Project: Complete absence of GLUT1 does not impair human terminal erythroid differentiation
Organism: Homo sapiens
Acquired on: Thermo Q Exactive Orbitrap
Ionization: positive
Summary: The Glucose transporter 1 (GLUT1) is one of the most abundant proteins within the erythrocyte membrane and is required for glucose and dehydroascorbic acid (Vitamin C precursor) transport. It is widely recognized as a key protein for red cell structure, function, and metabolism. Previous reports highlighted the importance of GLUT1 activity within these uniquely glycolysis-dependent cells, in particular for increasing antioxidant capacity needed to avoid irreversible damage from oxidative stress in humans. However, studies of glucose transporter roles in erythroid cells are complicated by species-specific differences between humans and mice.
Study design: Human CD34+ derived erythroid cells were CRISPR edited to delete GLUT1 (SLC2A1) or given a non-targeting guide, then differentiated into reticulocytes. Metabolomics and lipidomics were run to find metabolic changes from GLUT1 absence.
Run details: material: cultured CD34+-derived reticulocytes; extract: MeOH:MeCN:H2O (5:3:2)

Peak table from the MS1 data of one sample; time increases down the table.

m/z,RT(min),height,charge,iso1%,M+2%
257.1675,1.78,6.5e4,-,-,-
377.0450,1.78,6.3e4,-,-,-
255.1201,1.78,6.1e4,-,-,-
378.1385,1.78,5.9e4,-,-,-
170.0963,1.78,5.7e4,-,-,-
302.1020,1.78,5.1e4,-,-,-
165.9829,1.78,4.5e4,-,-,-
150.0550,1.78,3.4e4,-,-,-
470.1311,1.78,3.2e4,-,-,-
167.0128,1.78,3.1e4,-,-,-
230.1398,1.78,2.9e4,-,-,-
239.1260,1.78,2.9e4,-,-,-
325.1618,1.78,2.9e4,-,-,-
94.5461,1.78,2.5e4,-,-,-
126.0915,1.78,2.3e4,-,-,-
99.5317,1.78,2.3e4,-,-,-
90.0556,1.78,1.8e4,-,-,-
143.0702,1.78,1.7e4,-,-,-
352.2478,1.79,1.2e5,-,-,-
321.1305,1.79,1.0e5,-,-,-
184.1331,1.79,9.7e4,-,-,-
135.0805,1.79,7.5e4,-,-,-
123.0406,1.79,4.9e4,-,-,-
114.9673,1.79,3.6e4,-,-,-
161.0961,1.79,2.9e4,-,-,-
97.1017,1.79,2.6e4,-,-,-
172.1331,1.79,2.4e5,-,-,-
194.1148,1.79,2.0e5,-,-,-
155.1066,1.79,1.4e5,-,-,-
98.0141,1.79,1.0e5,-,-,-
155.0702,1.79,8.5e4,-,-,-
160.0426,1.79,6.5e4,-,-,-
584.2631,1.79,5.6e4,-,-,-
469.1230,1.79,5.1e4,2,56,-
196.0603,1.79,4.8e4,-,-,-
151.0754,1.79,4.3e4,-,-,-
185.1535,1.79,3.2e4,-,-,-
119.0898,1.79,2.9e4,-,-,-
111.9848,1.79,2.5e4,-,-,-
119.0858,1.79,2.1e4,-,-,-
217.9565,1.79,2.0e4,-,-,-
191.1066,1.79,1.9e4,-,-,-
127.0755,1.80,1.3e5,-,-,-
210.1464,1.80,8.8e4,-,-,-
123.0441,1.80,7.6e4,-,-,-
474.6754,1.80,6.2e4,-,-,-
112.5198,1.80,5.5e4,-,-,-
181.0834,1.80,4.6e4,-,-,-
209.1151,1.80,3.7e4,-,-,-
119.0139,1.80,3.4e4,-,-,-
237.1095,1.80,2.2e4,-,-,-
303.0579,1.80,1.9e4,-,-,-
323.1462,1.80,1.8e4,-,-,-
182.0811,1.81,3.1e5,-,-,-
249.1512,1.81,5.9e4,-,-,-
253.1411,1.81,4.7e4,-,-,-
117.0912,1.81,4.6e4,-,-,-
211.0935,1.81,3.5e4,-,-,-
122.0603,1.81,3.1e4,-,-,-
295.1513,1.81,3.1e4,-,-,-
281.1736,1.81,2.6e4,-,-,-
255.0583,1.81,2.6e4,-,-,-
223.1804,1.81,2.5e4,-,-,-
125.0963,1.82,1.2e5,-,-,-
172.0786,1.82,1.2e5,-,-,-
80.0503,1.82,1.1e5,-,-,-
171.1016,1.82,8.3e4,-,-,-
391.1494,1.82,8.1e4,-,-,-
271.1515,1.82,4.9e4,-,-,-
181.1222,1.82,4.7e4,-,-,-
91.0580,1.82,3.1e4,-,-,-
82.0659,1.82,3.0e4,-,-,-
183.9888,1.82,2.1e4,-,-,-
216.1592,1.82,2.6e5,-,-,-
172.9563,1.82,2.5e5,-,-,-
309.1668,1.82,1.8e5,1,21,-
356.3629,1.82,1.7e5,-,-,-
170.1538,1.82,1.5e5,-,-,-
314.2684,1.82,1.3e5,-,-,-
301.1179,1.82,1.0e5,-,-,-
222.0758,1.82,1.0e5,-,-,-
269.1355,1.82,1.0e5,-,-,-
135.1168,1.82,9.6e4,-,-,-
229.1434,1.82,9.3e4,-,-,-
153.1273,1.82,7.4e4,-,-,-
90.0090,1.82,6.5e4,-,-,-
146.1651,1.82,6.2e4,-,-,-
441.2454,1.82,5.8e4,-,-,-
332.2425,1.82,4.9e4,-,-,-
93.0705,1.82,3.0e4,-,-,-
241.1433,1.82,2.3e4,-,-,-
124.9565,1.82,2.1e4,-,-,-
217.1796,1.82,1.7e4,-,-,-
170.9609,1.82,1.7e4,-,-,-
225.0427,1.83,1.7e5,-,-,-
316.2842,1.83,1.1e5,-,-,-
269.1742,1.83,6.8e4,-,-,-
233.1534,1.83,5.4e4,-,-,-
339.1410,1.83,5.4e4,-,-,-
153.0545,1.83,5.3e4,-,-,-
